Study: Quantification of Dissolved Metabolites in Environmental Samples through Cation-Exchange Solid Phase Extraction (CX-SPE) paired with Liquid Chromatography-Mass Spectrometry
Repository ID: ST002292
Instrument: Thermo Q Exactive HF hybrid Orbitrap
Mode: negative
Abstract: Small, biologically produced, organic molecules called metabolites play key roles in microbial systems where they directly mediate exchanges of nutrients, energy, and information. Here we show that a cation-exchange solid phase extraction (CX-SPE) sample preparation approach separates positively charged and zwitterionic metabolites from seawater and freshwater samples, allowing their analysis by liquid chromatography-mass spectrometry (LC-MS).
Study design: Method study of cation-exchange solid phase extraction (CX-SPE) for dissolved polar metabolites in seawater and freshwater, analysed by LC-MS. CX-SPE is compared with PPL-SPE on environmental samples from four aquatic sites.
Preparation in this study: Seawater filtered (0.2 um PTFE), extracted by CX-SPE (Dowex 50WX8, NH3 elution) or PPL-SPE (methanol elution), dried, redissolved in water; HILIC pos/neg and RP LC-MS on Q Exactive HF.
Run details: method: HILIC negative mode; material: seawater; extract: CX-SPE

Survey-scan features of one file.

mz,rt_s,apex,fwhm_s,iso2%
170.009,769,5.1e4,12,-
241.977,769,4.6e4,17,-
167.997,770,1.8e5,11,-
177.983,773,9.4e4,17,-
416.843,773,5.2e4,19,-
122.035,774,2.0e5,5,-
61.017,774,8.0e4,10,-
188.093,774,4.8e4,39,-
114.935,775,9.5e4,12,-
61.998,776,7.0e4,11,-
154.976,777,7.4e4,9,-
160.024,777,5.2e4,9,-
227.092,777,5.0e4,25,-
92.032,777,4.4e4,53,-
160.949,777,4.1e4,65,-
122.035,781,2.5e5,13,-
76.003,781,5.5e4,39,-
188.939,782,3.4e5,180,-
61.002,782,2.3e5,14,-
139.006,782,1.4e5,31,-
212.019,782,6.1e4,37,-
228.981,783,5.2e4,16,-
145.013,784,9.4e4,13,-
191.019,785,6.3e4,21,-
74.961,785,4.1e4,121,-
125.899,786,5.7e4,12,-
79.029,786,5.0e4,13,-
132.019,786,4.9e4,10,-
227.088,787,4.3e4,25,-
169.051,788,5.1e4,12,-
101.980,788,5.0e4,32,-
159.030,788,4.6e4,6,-
117.045,788,4.5e4,13,-
182.009,790,4.1e4,56,-
66.009,791,2.9e5,5,-
90.009,791,2.4e5,8,-
162.067,791,1.9e5,52,-
138.066,791,1.6e5,91,-
121.040,791,1.5e5,30,-
149.046,791,1.5e5,22,-
